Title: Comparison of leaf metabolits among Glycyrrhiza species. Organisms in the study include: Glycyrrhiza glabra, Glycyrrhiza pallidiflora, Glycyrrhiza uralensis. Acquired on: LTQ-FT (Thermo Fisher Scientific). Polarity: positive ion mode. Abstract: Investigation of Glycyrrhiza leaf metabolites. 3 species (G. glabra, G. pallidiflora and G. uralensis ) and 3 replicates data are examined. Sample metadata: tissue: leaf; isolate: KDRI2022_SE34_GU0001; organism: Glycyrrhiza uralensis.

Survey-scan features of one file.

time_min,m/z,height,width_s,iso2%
36.69,747.343,2.9e4,18,-
36.69,892.328,2.3e4,6,-
36.71,880.362,3.5e4,7,-
36.71,863.336,2.7e4,5,-
36.71,455.190,2.3e4,7,-
36.71,389.123,2.0e4,12,-
36.73,308.001,6.9e4,13,-
36.73,609.293,3.4e4,40,-
36.73,417.118,2.7e4,6,-
36.73,885.318,2.7e4,5,-
36.73,450.234,2.2e4,7,-
36.76,817.388,8.8e4,7,-
36.76,870.384,6.4e4,7,-
36.76,875.338,5.5e4,7,-
36.76,655.334,5.4e4,9,-
36.76,799.377,3.7e4,7,-
36.76,702.273,2.9e4,9,-
36.76,637.324,2.2e4,10,-
36.76,673.345,2.1e4,18,-
36.79,987.484,6.0e4,9,-
36.79,875.373,6.0e4,10,-
36.79,870.417,5.9e4,10,-
36.79,853.243,4.0e4,7,-
36.79,1063.276,3.1e4,6,-
36.79,870.269,3.1e4,9,-
36.79,704.246,3.1e4,7,-
36.79,791.428,2.9e4,25,-
36.79,875.225,1.7e4,9,-
36.81,534.161,8.5e4,6,-
36.81,1218.438,7.3e4,7,19
36.81,902.462,4.5e4,18,-
36.81,258.564,4.3e4,9,-
36.81,516.633,3.8e4,8,-
36.81,259.068,3.5e4,9,-
36.81,258.561,2.8e4,10,-
36.81,359.745,2.1e4,13,-
36.81,539.536,1.8e4,20,-
36.83,258.562,8.1e4,8,-
36.83,536.109,7.0e4,11,-
36.83,794.174,4.6e4,7,-
36.83,907.418,4.4e4,14,-
36.83,359.753,2.3e4,21,-
36.83,516.625,2.3e4,5,-
36.83,516.613,2.2e4,4,-
36.83,539.591,1.8e4,17,-
36.85,517.102,5.1e4,9,-
36.85,892.169,4.5e4,9,-
36.85,894.165,4.0e4,7,-
36.85,1056.223,2.7e4,8,-
36.85,1071.213,2.4e4,8,-
36.88,308.001,8.5e4,20,-
36.88,1033.298,8.2e4,8,-
36.88,339.585,3.4e4,10,-
36.88,1068.485,1.8e4,8,-
36.90,271.188,3.3e4,21,-
36.90,601.089,1.6e4,8,-
36.92,913.354,1.7e4,33,-
36.94,959.485,4.8e4,8,-
36.94,880.362,2.2e4,9,-
36.97,731.348,4.3e4,15,-
36.97,954.529,3.9e4,8,-
36.97,521.166,3.8e4,11,-
36.97,538.193,3.6e4,10,-
36.97,726.392,3.3e4,16,-
36.97,716.286,2.5e4,16,-
36.97,767.240,2.0e4,7,-
36.99,577.120,6.4e4,7,-
36.99,461.238,6.2e4,6,-
36.99,519.150,2.8e4,8,-
36.99,543.148,2.3e4,7,-
37.01,605.187,2.7e4,7,-
37.04,235.177,3.9e4,14,-
37.04,552.266,2.8e4,8,-
37.04,810.903,2.3e4,36,-
37.06,676.218,6.9e4,9,-
37.06,376.029,2.7e4,69,-
37.11,309.998,6.8e4,29,-
37.11,477.213,2.4e4,10,-
37.11,610.297,1.6e4,35,-
37.14,236.184,4.7e4,31,-
37.14,1125.687,3.9e4,60,-
37.14,918.457,3.5e4,11,-
37.14,1118.725,3.3e4,185,-
37.14,718.302,3.2e4,18,-
37.14,987.483,2.7e4,6,-
37.14,923.413,2.7e4,12,-
37.17,380.034,9.3e4,10,-
37.17,934.337,5.3e4,9,-
37.17,731.348,4.2e4,10,-
37.17,939.292,3.8e4,10,-
37.17,747.343,1.8e4,26,-
37.17,610.275,1.8e4,52,-
37.17,733.269,1.7e4,9,-
37.19,728.314,3.6e4,9,-
37.19,486.198,2.8e4,9,-
37.19,819.364,2.7e4,10,-
37.19,814.409,1.9e4,8,-
37.19,491.153,1.9e4,7,-
37.22,833.383,9.6e4,10,-
37.22,851.393,5.4e4,10,-
37.22,454.178,4.4e4,8,-
37.22,886.377,4.1e4,8,-
37.22,891.332,3.3e4,8,-
37.22,671.328,2.5e4,8,-
37.22,815.371,2.2e4,10,-
37.22,617.318,1.7e4,7,-
37.22,833.335,1.6e4,7,-
37.26,235.177,4.1e4,59,-
37.26,609.293,4.0e4,76,-
37.26,692.386,2.3e4,19,-
37.26,331.082,1.9e4,21,-
37.26,698.345,1.7e4,14,-
37.28,881.419,8.9e4,8,-
37.28,898.446,4.7e4,6,-
37.28,715.353,2.9e4,38,-
37.28,842.310,2.5e4,6,-
37.28,710.397,2.5e4,25,-
37.28,708.345,2.4e4,16,-
37.28,903.401,2.4e4,8,-
37.30,547.145,5.2e4,8,-
37.30,896.358,2.1e4,6,-
37.30,713.301,1.7e4,14,-
37.35,975.480,5.3e4,12,-
37.35,970.525,4.8e4,12,-
37.39,1119.729,2.4e4,162,-
37.39,490.257,1.9e4,7,-
37.41,502.226,7.4e4,9,-
37.41,571.106,3.2e4,8,-
37.41,540.613,2.8e4,47,-
37.41,549.161,2.1e4,7,-
37.41,935.486,1.8e4,12,-
37.41,610.274,1.5e4,10,-
37.43,399.204,6.3e4,10,-
37.43,1267.578,1.9e4,5,-
37.43,918.456,1.8e4,10,-
37.43,805.331,1.7e4,7,-
37.45,623.300,6.6e4,11,-
37.45,789.337,3.7e4,8,-
37.45,682.235,1.9e4,7,-
37.48,616.310,6.1e4,8,-
37.48,395.210,3.4e4,4,-
37.48,550.156,1.6e4,7,-
37.50,563.213,9.4e4,8,-
37.50,580.240,6.5e4,8,-
37.50,585.196,3.4e4,10,-
37.50,350.147,1.8e4,7,-
37.50,843.456,1.7e4,64,-
37.52,584.242,4.4e4,7,-
37.52,1076.467,4.3e4,6,-
37.52,398.197,3.1e4,15,-
37.52,249.094,2.7e4,15,-
37.52,770.342,2.1e4,7,-
37.52,797.320,1.9e4,12,-
37.52,775.297,1.9e4,7,-
37.52,359.170,1.8e4,14,-
37.52,249.206,1.7e4,58,-
37.55,309.998,7.0e4,21,-
37.55,753.356,5.6e4,7,-
37.55,396.155,4.6e4,8,-
37.55,713.337,4.3e4,10,-
37.55,791.303,4.1e4,8,-
37.55,770.369,3.8e4,7,-
37.55,625.235,3.4e4,8,-
37.55,595.370,3.4e4,10,-
37.55,698.275,2.2e4,7,-
37.57,289.071,3.5e4,6,-
37.57,1029.493,3.3e4,7,-
37.57,860.444,2.5e4,14,-
37.57,311.995,2.5e4,50,-
37.57,971.487,2.0e4,10,-
37.57,1094.535,2.0e4,11,-
37.57,998.504,1.6e4,12,-
37.57,617.352,1.6e4,10,-
37.59,551.140,3.3e4,7,-
37.59,742.387,2.9e4,19,-
37.62,829.385,3.2e4,11,-
37.62,484.254,2.9e4,14,-
37.62,610.274,1.6e4,17,-
37.64,413.220,7.2e4,5,-
37.64,747.343,3.0e4,18,-
37.64,376.029,3.0e4,42,-
37.64,504.273,2.4e4,5,-
37.64,754.359,2.2e4,11,-
37.64,526.250,2.1e4,5,-
37.64,531.206,1.8e4,12,-
37.64,539.546,1.6e4,7,-
37.66,573.264,4.8e4,7,-
37.66,241.145,4.5e4,5,-
37.66,241.147,2.8e4,6,-
37.66,359.752,1.5e4,19,-
37.68,241.146,3.9e4,7,-
37.68,545.244,3.3e4,11,-
37.71,495.296,5.0e4,8,-
37.71,621.328,4.5e4,8,-
37.71,698.333,3.0e4,8,-
37.71,666.300,2.8e4,10,-
37.71,1331.595,2.6e4,6,-
37.73,1317.616,8.5e4,10,35
37.73,724.400,2.2e4,11,-
37.76,1201.604,5.5e4,10,-
37.76,520.307,4.0e4,10,-
37.76,986.520,1.8e4,15,-
37.76,331.082,1.5e4,7,-
37.80,671.365,4.2e4,8,-
37.80,729.356,3.7e4,10,-
37.80,729.332,3.3e4,10,-
37.80,451.268,3.2e4,8,-
37.80,702.273,2.4e4,10,-
37.80,702.323,1.9e4,7,-
37.82,308.001,7.2e4,68,-
37.82,285.170,6.2e4,8,-
37.82,541.132,5.5e4,9,-
37.82,744.318,3.8e4,8,-
37.82,412.212,2.5e4,15,-
37.84,509.236,4.3e4,7,-
37.84,396.217,2.8e4,7,-
37.84,761.395,2.7e4,9,-
37.84,756.440,1.8e4,8,-
37.84,469.244,1.5e4,8,-
37.87,504.281,6.2e4,9,-
37.87,1229.598,2.7e4,7,-
37.87,812.393,1.6e4,7,-
37.91,309.998,6.9e4,25,-
37.91,377.042,5.0e4,40,-
37.91,517.171,4.3e4,5,-
37.91,810.401,3.1e4,36,-
37.91,540.613,2.8e4,41,-
37.91,505.135,1.6e4,5,-
37.91,1110.530,1.5e4,13,-
37.94,569.294,2.5e4,9,-
37.94,241.146,1.9e4,7,-
37.96,303.050,8.5e4,8,-
37.98,379.039,4.1e4,32,-
37.98,271.188,2.5e4,22,-
37.98,329.066,2.3e4,8,-
37.98,811.920,2.0e4,37,-
37.98,881.419,1.5e4,7,-
38.00,345.061,2.6e4,11,-
38.03,1287.604,4.5e4,9,-
38.03,519.187,3.8e4,7,-
38.05,303.051,3.5e4,11,-
38.05,373.129,1.8e4,9,-
38.07,285.076,4.1e4,10,-
38.07,233.148,2.9e4,7,-
38.07,610.275,1.9e4,21,-
38.11,1099.535,7.3e4,7,-
38.11,838.446,3.0e4,22,-
38.11,724.376,2.1e4,14,-
38.14,309.998,5.5e4,35,-
38.14,420.223,3.5e4,9,-
38.14,425.179,2.8e4,7,-
38.14,510.161,2.0e4,7,-
38.14,729.332,1.9e4,15,-
38.16,839.360,2.7e4,6,-
38.16,381.036,1.7e4,9,-
38.19,351.145,9.5e4,6,-
38.19,724.290,7.2e4,7,-
38.19,351.138,6.6e4,7,-
38.19,351.151,6.6e4,7,-
38.19,705.307,5.5e4,7,-
38.19,351.158,5.2e4,7,-
38.19,843.401,3.7e4,15,-
38.19,1104.501,2.8e4,6,-
38.19,234.098,2.2e4,6,-
38.19,861.391,2.1e4,7,-
38.19,700.257,2.0e4,11,-
38.19,803.409,1.9e4,12,-
38.19,785.398,1.9e4,9,-
38.19,234.093,1.8e4,6,-
38.21,484.270,7.6e4,9,-
38.21,351.161,1.8e4,10,-
38.26,493.280,7.4e4,10,-
38.26,365.154,5.9e4,10,-
38.26,655.349,4.3e4,10,-
38.26,655.303,4.2e4,8,-
38.26,356.659,3.2e4,10,-
38.26,713.274,1.8e4,8,-
38.29,710.329,7.3e4,6,-
38.29,511.291,4.8e4,10,-
38.29,439.270,3.0e4,6,-
38.29,475.269,2.8e4,10,-
38.29,1299.629,2.6e4,6,-
38.29,356.665,2.4e4,6,-
38.31,583.312,5.2e4,10,-
38.31,705.371,3.5e4,8,-
38.31,883.379,2.6e4,10,-
38.31,307.994,1.9e4,18,-
38.31,811.374,1.7e4,10,-
38.34,883.435,9.3e4,9,-
38.34,452.280,7.6e4,10,-
38.34,792.476,6.7e4,10,-
38.34,797.432,6.3e4,10,-
38.34,636.360,5.9e4,8,-
38.34,740.370,3.9e4,10,-
38.34,236.184,3.4e4,26,-
38.37,641.315,8.4e4,10,-
38.37,745.326,2.8e4,11,-
38.37,740.394,1.6e4,9,-
38.37,380.022,1.5e4,27,-
38.40,710.397,9.0e4,8,-
38.40,675.359,5.2e4,12,-
38.42,1007.415,5.1e4,7,-
38.42,925.341,4.2e4,12,-
38.42,547.181,2.7e4,7,-
38.42,377.065,1.9e4,7,-
38.45,302.042,9.1e4,9,-
38.45,700.291,8.5e4,9,-
38.45,716.286,6.3e4,7,-
38.45,235.177,5.9e4,23,-
38.45,569.294,5.7e4,7,-
38.45,698.275,4.3e4,15,-
38.45,514.582,2.2e4,8,-
38.47,555.148,4.5e4,8,-
38.47,498.286,4.1e4,8,-
38.47,302.036,1.9e4,9,-
38.47,700.256,1.7e4,11,-
38.49,633.125,1.8e4,9,-
38.49,717.077,1.6e4,8,-
38.51,702.294,9.4e4,8,-
38.53,359.076,7.0e4,11,-
38.53,377.066,3.6e4,8,-
38.53,655.107,3.3e4,9,-
38.53,377.042,3.3e4,9,-
38.53,468.275,2.2e4,11,-
38.53,926.344,1.9e4,13,-
38.63,380.032,7.3e4,18,-
38.63,695.326,3.9e4,12,-
38.63,855.402,3.2e4,12,-
38.63,850.445,3.2e4,11,-
38.63,860.399,2.9e4,17,-
38.63,690.371,2.5e4,11,-
38.63,1123.725,1.7e4,55,-
38.63,859.377,1.7e4,8,-
38.63,1078.537,1.6e4,9,-
38.65,436.285,4.2e4,7,-
38.65,815.408,2.6e4,11,-
38.65,1083.539,1.6e4,27,-
38.67,882.451,1.8e4,5,-
38.69,569.294,7.2e4,8,-
38.69,854.440,6.8e4,16,-
38.69,859.396,4.6e4,14,-
38.69,309.998,4.4e4,11,-
38.69,564.339,3.6e4,8,-
38.69,376.028,3.5e4,43,-
38.69,865.424,3.3e4,5,-
38.69,819.403,2.5e4,11,-
38.69,529.302,1.8e4,9,-
38.69,380.022,1.6e4,11,-
38.69,355.118,1.5e4,11,-
38.71,1094.534,1.5e4,7,-
38.76,756.403,6.5e4,13,-
38.76,761.359,4.6e4,15,-
38.76,236.184,3.5e4,16,-
38.79,729.296,9.0e4,9,24
38.79,689.339,6.4e4,9,-
38.79,373.152,4.4e4,9,-
38.79,653.318,4.4e4,9,-
38.79,673.344,4.1e4,9,-
38.79,617.318,3.5e4,19,-
38.79,466.296,3.0e4,11,-
38.79,811.922,2.3e4,106,-
38.79,599.308,2.1e4,17,-
38.79,509.275,1.9e4,11,-
38.79,583.313,1.8e4,19,-
38.79,655.334,1.7e4,25,-
38.79,813.410,1.6e4,14,-
38.82,808.471,9.3e4,15,-
38.82,691.355,7.3e4,9,-
38.82,724.364,7.1e4,10,33
38.82,729.318,5.1e4,9,-
38.82,840.440,4.7e4,13,-
38.82,724.396,4.0e4,12,-
38.82,823.367,3.6e4,11,-
38.82,845.395,2.7e4,9,-
38.82,453.337,2.7e4,7,-
38.85,813.427,8.8e4,14,-
38.85,377.042,3.9e4,12,-
38.85,823.397,2.7e4,11,-
38.85,823.437,2.0e4,11,-
38.85,808.425,2.0e4,14,-
38.85,808.455,1.9e4,14,-
38.85,813.382,1.8e4,13,-
38.85,756.386,1.7e4,16,-
38.85,773.434,1.7e4,10,-
38.88,235.177,5.6e4,18,-
38.88,897.521,1.6e4,12,-
38.88,892.565,1.6e4,17,-
38.91,661.252,2.5e4,9,-
38.91,373.128,2.3e4,18,-
38.97,308.001,6.2e4,12,-
38.97,657.310,5.0e4,12,-
38.99,373.128,7.2e4,7,-
38.99,652.355,5.9e4,11,-
38.99,692.387,5.5e4,12,-
38.99,697.342,4.2e4,9,-
38.99,657.349,4.0e4,10,-
38.99,605.187,2.2e4,7,-
38.99,451.304,1.6e4,7,-
39.02,609.271,1.9e4,7,-
39.02,955.492,1.6e4,12,-
